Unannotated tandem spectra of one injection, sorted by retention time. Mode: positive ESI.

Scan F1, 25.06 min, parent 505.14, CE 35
257.12 100
258.23 13
385.01 4
419.06 8

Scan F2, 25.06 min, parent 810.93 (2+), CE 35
308.26 6
665.85 17
666.69 13
672.20 6
680.19 88
680.97 18
681.57 7
722.53 22
723.51 7
727.79 19
736.46 100
737.12 91
738.09 12
788.10 21
789.17 10
793.32 13
994.45 8
995.48 6
1065.62 14
1066.66 6
1164.04 4
1164.67 29
1165.64 16
1166.58 6
1221.56 11
1222.72 10
1223.68 5
1358.73 4

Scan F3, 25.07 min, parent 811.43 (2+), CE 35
666.18 20
680.14 52
681.15 10
722.68 14
736.69 100
737.70 20
788.19 19
789.06 5
793.40 9
1065.56 6
1164.60 18
1165.66 11
1221.62 8
1222.65 5

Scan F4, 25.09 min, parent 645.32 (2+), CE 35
305.14 4
331.21 8
385.15 11
389.09 6
394.15 21
402.73 6
421.44 4
470.18 28
473.10 7
475.98 12
481.98 41
482.86 5
490.85 7
537.30 5
543.01 8
563.16 7
563.88 7
565.31 5
572.16 100
583.18 5
615.08 6
626.67 7
787.12 12
805.13 51
805.88 6
813.11 19
939.24 21
981.11 34
982.29 4
1084.82 6

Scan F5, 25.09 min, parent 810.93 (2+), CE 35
308.40 4
666.19 30
667.07 5
679.86 55
680.58 55
681.54 6
722.64 28
723.62 6
727.69 7
736.39 94
737.10 100
738.02 8
788.12 26
792.81 4
793.61 11
994.51 8
1065.57 12
1066.57 10
1164.61 32
1165.61 21
1166.67 5
1221.65 15
1222.66 12
1223.72 6

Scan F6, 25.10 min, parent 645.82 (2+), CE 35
331.17 7
380.18 5
385.18 7
394.23 14
402.72 6
470.11 14
482.02 38
490.96 14
543.08 7
555.17 7
563.20 6
564.00 5
564.91 6
572.20 100
573.14 4
582.99 6
600.98 5
787.21 9
795.00 4
805.13 26
806.20 11
813.19 9
938.54 4
939.24 9
940.21 5
959.27 4
980.91 18
982.22 6

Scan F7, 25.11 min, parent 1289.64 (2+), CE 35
421.57 16
439.28 23
457.28 9
563.30 8
565.27 9
583.13 21
597.41 47
600.80 18
625.56 11
633.06 11
759.12 12
777.27 14
795.00 7
804.40 9
805.29 69
813.32 10
836.60 10
938.80 14
963.34 32
981.09 80
1055.75 16
1084.84 12
1123.44 10
1126.74 8
1127.66 8
1142.36 18
1143.29 100
1198.07 14
1227.53 17
1235.07 15
1260.21 16
1261.86 43
1381.10 26
1402.79 11
1471.61 13
1791.42 23

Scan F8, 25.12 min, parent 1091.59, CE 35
313.11 10
405.49 17
411.48 7
423.34 58
437.51 4
438.44 8
441.37 31
501.32 6
554.89 8
555.71 13
571.61 4
581.40 77
582.07 6
599.32 100
616.15 4
677.60 5
695.75 4
712.60 4
731.44 11
748.06 5
748.84 6
761.39 10
879.71 8
912.03 7
914.96 8
929.29 17
1054.34 6

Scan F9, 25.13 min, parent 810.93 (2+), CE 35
666.09 19
680.12 58
681.04 15
722.69 13
727.71 6
736.63 100
737.57 17
787.91 11
788.62 9
793.38 7
794.23 4
994.51 5
1065.55 6
1066.61 6
1164.61 18
1165.63 13
1221.68 9
1222.63 6

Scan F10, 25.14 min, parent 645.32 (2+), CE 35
205.17 4
331.12 5
379.79 5
384.93 5
394.23 29
402.88 12
457.16 5
470.18 13
473.36 7
476.19 4
481.87 26
482.59 10
491.13 18
528.10 6
563.29 7
565.40 16
566.44 4
572.16 100
583.20 5
625.24 6
741.50 5
787.11 7
795.64 4
805.11 28
813.03 4
939.13 14
959.06 7
960.17 5
981.31 11

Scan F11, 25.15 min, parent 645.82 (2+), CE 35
309.28 5
331.25 6
379.54 5
394.24 11
403.16 7
458.10 4
470.22 19
476.02 12
482.18 29
491.00 9
542.89 5
554.92 5
564.14 7
565.43 7
572.21 100
583.42 5
625.86 4
787.08 5
804.62 8
805.27 17
806.31 10
813.17 9
939.06 9
959.21 7
981.24 13

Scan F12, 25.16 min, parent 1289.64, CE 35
403.44 25
421.59 29
437.79 11
439.15 15
535.15 16
561.52 14
579.55 41
583.03 44
597.25 40
601.34 22
614.79 12
741.37 11
776.60 33
795.48 12
805.41 100
813.05 24
939.12 22
963.59 22
980.53 14
981.29 39
1108.57 62
1111.37 12
1125.26 23
1127.42 53
1142.57 15
1143.21 16
1152.38 22
1187.22 66
1211.68 64
1217.42 38
1219.86 60
1226.99 38
1251.26 52
1262.01 37
1266.97 23
1268.03 71

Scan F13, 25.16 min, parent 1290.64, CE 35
421.49 44
423.41 26
438.94 32
456.83 15
507.36 27
529.59 26
565.33 31
583.39 42
584.48 19
601.54 30
745.81 20
759.00 23
759.98 16
777.19 17
788.53 13
795.33 22
799.25 13
801.33 20
805.21 91
810.60 18
813.05 16
940.07 17
941.64 28
951.62 47
981.38 58
1115.76 34
1127.23 19
1143.29 100
1163.24 25
1201.67 49
1212.47 14
1226.18 67
1227.88 33
1241.80 28
1250.58 33
1268.83 40

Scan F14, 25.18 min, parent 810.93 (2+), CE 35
308.24 4
666.08 26
667.06 7
679.86 47
680.56 43
681.51 6
722.68 24
723.67 8
727.69 8
736.37 83
737.13 100
788.17 24
789.10 6
793.26 9
794.17 5
994.41 8
1065.53 12
1066.58 8
1164.56 29
1165.56 22
1166.60 5
1221.64 14
1222.65 8

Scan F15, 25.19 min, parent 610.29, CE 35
195.06 16
236.16 8
361.20 6
365.22 12
366.28 5
368.21 12
396.50 8
397.35 100
398.31 25
399.39 4
436.25 13
448.25 99
449.37 26
577.36 25
578.38 9
591.34 4

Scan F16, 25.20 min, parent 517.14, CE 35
269.10 100
270.21 13

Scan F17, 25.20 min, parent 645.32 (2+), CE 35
393.62 38
401.83 19
415.46 15
431.15 25
469.87 38
473.14 33
476.57 17
481.03 17
482.18 18
497.74 12
523.45 16
536.88 41
547.00 17
563.28 32
565.37 15
571.07 81
572.05 100
572.72 20
608.83 18
613.19 16
621.60 14
626.42 23
627.02 23
786.21 15
802.35 17
803.21 27
803.98 28
805.20 22
813.34 13
814.39 22
863.03 13
959.45 46
979.23 27
980.16 14
981.40 97
982.23 50

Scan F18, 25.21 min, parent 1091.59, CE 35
364.54 13
365.42 11
366.50 5
399.52 13
403.81 9
405.33 8
417.36 12
421.63 22
423.33 17
441.79 8
455.28 17
457.25 8
573.40 13
581.24 100
596.99 7
599.24 69
599.89 13
617.27 20
632.89 9
666.64 11
695.51 27
731.10 11
748.39 14
749.07 28
752.71 21
929.18 24
943.05 6
967.17 73
1029.66 16
1044.61 12
1054.60 40
1072.84 10

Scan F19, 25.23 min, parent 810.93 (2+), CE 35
308.27 4
665.79 10
666.61 25
680.08 99
681.18 25
722.39 17
723.00 17
723.74 6
727.68 9
728.64 7
736.41 90
737.23 100
764.28 5
788.22 27
789.27 7
793.10 14
794.10 5
994.43 10
995.53 5
1065.56 16
1066.68 9
1164.64 28
1165.54 17
1166.46 8
1221.68 16
1222.67 11

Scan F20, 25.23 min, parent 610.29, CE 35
174.19 4
195.21 17
236.28 7
361.29 9
365.27 11
366.24 5
368.27 8
395.43 4
396.56 10
397.29 94
398.31 21
436.19 13
448.29 100
449.30 23
577.35 22
578.38 7

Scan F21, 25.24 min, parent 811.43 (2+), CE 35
665.84 11
666.58 9
679.86 36
680.56 32
681.48 4
722.71 13
736.67 100
737.62 19
788.10 17
789.20 6
793.21 7
794.18 4
994.52 5
1065.54 8
1066.52 5
1164.62 18
1165.59 11
1166.62 5
1221.63 8
1222.62 5

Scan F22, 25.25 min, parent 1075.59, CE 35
391.49 8
405.53 22
423.40 58
424.50 9
441.10 26
453.33 5
486.42 6
539.53 4
555.61 18
573.42 6
579.57 4
581.32 100
594.38 12
599.39 94
617.06 13
635.04 7
731.00 8
737.51 8
748.95 30
763.33 8
875.80 6
911.05 11
929.13 85
1020.59 10

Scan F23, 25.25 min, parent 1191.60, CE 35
352.40 27
360.95 45
375.12 37
379.12 18
405.78 51
421.51 17
422.76 21
423.49 44
439.50 74
457.32 64
499.62 48
505.30 19
569.23 37
570.61 54
579.63 31
597.47 100
615.27 70
617.35 20
632.86 36
642.71 30
651.46 60
688.95 34
793.42 44
799.51 30
810.28 63
815.25 29
816.59 43
818.45 40
830.12 16
831.44 23
853.22 34
1044.40 27
1097.55 47
1101.47 65
1102.44 70
1154.87 32

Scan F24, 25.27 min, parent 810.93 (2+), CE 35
665.87 16
666.64 14
680.10 93
680.95 10
681.61 7
722.60 20
723.68 7
727.74 10
728.52 4
736.46 100
737.15 80
738.09 7
788.19 21
789.10 5
793.32 14
794.14 5
994.46 6
1065.50 13
1066.57 6
1164.60 29
1165.60 14
1166.58 6
1221.65 13
1222.62 10

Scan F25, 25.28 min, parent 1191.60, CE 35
379.19 38
421.30 64
439.44 67
451.47 13
457.38 39
458.32 12
517.75 11
554.98 13
579.06 17
579.74 18
581.41 19
597.35 59
601.57 57
615.26 100
616.19 55
665.25 23
667.12 23
689.18 25
699.04 18
702.62 32
703.57 14
799.67 11
817.12 66
832.80 18
854.08 38
854.98 23
867.48 12
916.62 23
1009.66 48
1024.30 19
1053.43 31
1068.80 21
1084.88 21
1097.61 13
1101.58 46
1102.50 38

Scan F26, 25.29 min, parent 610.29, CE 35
195.10 17
236.35 7
361.29 6
365.33 8
366.38 7
368.39 12
369.33 4
395.32 5
396.41 7
397.28 100
398.31 22
436.38 12
448.25 91
449.26 22
577.29 22
578.37 8

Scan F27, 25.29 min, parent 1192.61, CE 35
383.61 5
400.52 4
405.51 7
419.15 5
421.59 30
439.47 35
440.25 19
456.33 7
457.24 38
571.40 6
572.73 6
580.47 11
597.47 22
615.16 100
616.30 25
632.67 11
633.54 7
634.36 4
685.29 4
703.26 5
813.20 21
814.26 11
819.29 5
836.37 7
852.95 7
1028.36 5
1100.46 6
1101.96 7
1102.67 5
1111.75 4

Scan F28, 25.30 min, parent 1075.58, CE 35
365.48 13
405.37 20
423.39 96
441.32 53
555.20 9
573.12 7
581.41 100
587.27 4
599.25 52
616.95 5
713.56 25
731.38 14
732.59 5
737.23 13
742.19 5
748.96 13
763.07 5
767.48 14
835.96 8
895.08 5
928.59 15
929.30 68
1014.72 6
1057.40 4

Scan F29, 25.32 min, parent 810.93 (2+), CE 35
666.05 12
667.04 6
680.11 65
680.95 9
722.65 17
736.62 100
737.53 20
788.00 14
793.25 7
994.42 6
1065.67 8
1066.62 4
1164.60 19
1165.63 12
1166.70 4
1221.64 8

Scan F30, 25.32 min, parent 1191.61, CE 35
375.23 6
380.23 7
381.97 11
421.53 10
423.48 17
439.43 28
441.38 30
457.28 75
481.56 11
483.56 15
522.94 10
525.74 14
571.35 26
579.29 42
597.57 21
615.33 100
616.56 6
633.15 41
651.31 6
680.40 14
725.61 8
729.64 11
795.74 15
813.38 30
817.31 21
851.15 5
878.51 10
892.53 15
923.60 8
1013.51 8
1043.07 11
1097.41 8
1101.65 55
1109.72 6
1126.12 13
1155.13 8

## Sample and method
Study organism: Glycine max
Mass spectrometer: LTQ-FT (Thermo Fisher Scientific)
This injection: tissue: green seed; organism: Glycine max; cultivar: Tanbakuro
Project: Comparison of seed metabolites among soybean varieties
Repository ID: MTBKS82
